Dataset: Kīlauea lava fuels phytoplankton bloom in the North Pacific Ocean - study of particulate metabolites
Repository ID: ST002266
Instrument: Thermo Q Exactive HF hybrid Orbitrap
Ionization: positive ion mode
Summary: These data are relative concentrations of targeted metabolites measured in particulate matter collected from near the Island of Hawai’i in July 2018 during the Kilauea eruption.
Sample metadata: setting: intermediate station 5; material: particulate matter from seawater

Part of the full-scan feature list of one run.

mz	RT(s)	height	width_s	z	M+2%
308.4299	37	7.7e5	2	-	-
304.4673	37	7.0e5	2	-	-
310.4412	37	6.5e5	1	-	-
424.8791	37	6.3e5	2	-	-
184.4818	37	5.8e5	2	-	-
410.9169	37	5.4e5	3	-	-
351.9117	37	5.0e5	2	-	-
294.4324	37	8.8e5	2	-	-
216.9718	37	8.7e5	2	-	-
330.9229	37	8.6e5	2	-	-
181.9789	37	8.5e5	4	-	-
173.4970	37	8.3e5	3	-	-
238.9819	37	8.2e5	3	-	-
148.4919	37	8.1e5	2	-	-
382.9034	37	7.8e5	2	-	-
178.0150	37	7.8e5	3	-	-
418.8852	37	7.6e5	3	-	-
378.2424	37	7.5e5	2	-	-
145.4889	37	7.0e5	2	-	-
334.4423	37	6.5e5	1	-	-
212.9522	37	5.6e5	2	-	-
260.9879	37	5.3e5	3	-	-
338.9117	37	8.8e5	2	-	-
258.4965	37	8.8e5	3	-	-
434.8831	37	8.6e5	2	-	-
234.9823	37	6.4e5	2	-	-
235.4806	37	6.4e5	2	-	-
239.9812	37	6.2e5	2	-	-
246.9886	38	8.8e5	2	-	-
243.5006	38	5.8e5	2	-	-
413.8987	38	8.5e5	4	-	-
166.9163	38	7.9e5	1	-	-
201.9631	38	6.1e5	1	-	-
156.9840	39	8.7e5	1	-	-
145.0012	39	8.0e5	1	-	-
208.0394	39	6.4e5	1	-	-
168.0162	39	6.2e5	1	-	-
148.0274	39	5.4e5	1	-	-
215.8972	39	8.4e5	1	-	-
184.8994	39	4.5e5	1	-	-
219.8914	39	3.9e5	1	-	-
602.5483	41	5.5e5	1	-	-
648.5244	41	4.7e5	1	-	-
399.7062	41	4.2e5	1	-	-
878.3615	41	3.1e5	1	-	-
333.8112	41	3.0e5	1	-	-
424.6790	41	8.9e5	2	-	-
177.9461	41	8.7e5	2	-	-
192.8811	41	8.7e5	2	-	-
159.9355	41	8.6e5	2	-	-
414.6932	41	8.5e5	2	-	-
544.5898	41	8.5e5	1	-	-
698.4949	41	8.5e5	1	-	-
192.8451	41	8.5e5	1	-	-
786.4358	41	8.5e5	1	-	-
624.5414	41	8.4e5	1	-	-
306.7655	41	8.2e5	2	-	-
588.5689	41	8.2e5	1	-	-
566.5829	41	8.2e5	1	-	-
426.6765	41	8.1e5	2	-	-
778.4479	41	8.0e5	2	-	-
726.4804	41	8.0e5	2	-	-
444.6734	41	7.9e5	1	-	-
190.8480	41	7.9e5	2	-	-
562.5889	41	7.8e5	1	-	-
233.8716	41	7.8e5	2	-	-
540.5956	41	7.7e5	1	-	-
356.7348	41	7.7e5	2	-	-
368.7180	41	7.7e5	2	-	-
310.7599	41	7.6e5	2	-	-
522.6224	41	7.6e5	1	-	-
602.5754	41	7.5e5	1	-	-
718.4647	41	7.3e5	1	-	-
482.6377	41	7.2e5	2	-	-
183.0337	41	7.2e5	3	-	-
640.5366	41	7.2e5	1	-	-
600.5515	41	7.0e5	1	-	-
828.4348	41	6.9e5	1	-	-
252.8007	41	6.9e5	2	-	-
178.8647	41	6.8e5	1	-	-
250.8396	41	6.7e5	1	-	-
706.4833	41	6.7e5	1	-	-
658.5095	41	6.6e5	1	-	-
119.9877	41	6.5e5	3	-	-
219.8912	41	6.4e5	2	-	-
612.5603	41	6.4e5	1	-	-
720.4894	41	6.3e5	1	-	-
173.9160	41	6.3e5	2	-	-
716.4677	41	6.3e5	1	-	-
682.4991	41	6.1e5	1	-	-
660.5063	41	6.1e5	1	-	-
320.7702	41	6.1e5	1	-	-
393.7154	41	6.1e5	1	-	-
670.5190	41	6.0e5	1	-	-
238.8203	41	5.9e5	2	-	-
680.5016	41	5.9e5	1	-	-
364.7239	41	5.9e5	1	-	-
830.4321	41	5.9e5	1	-	-
796.4180	41	5.8e5	1	-	-
486.6316	41	5.7e5	2	-	-
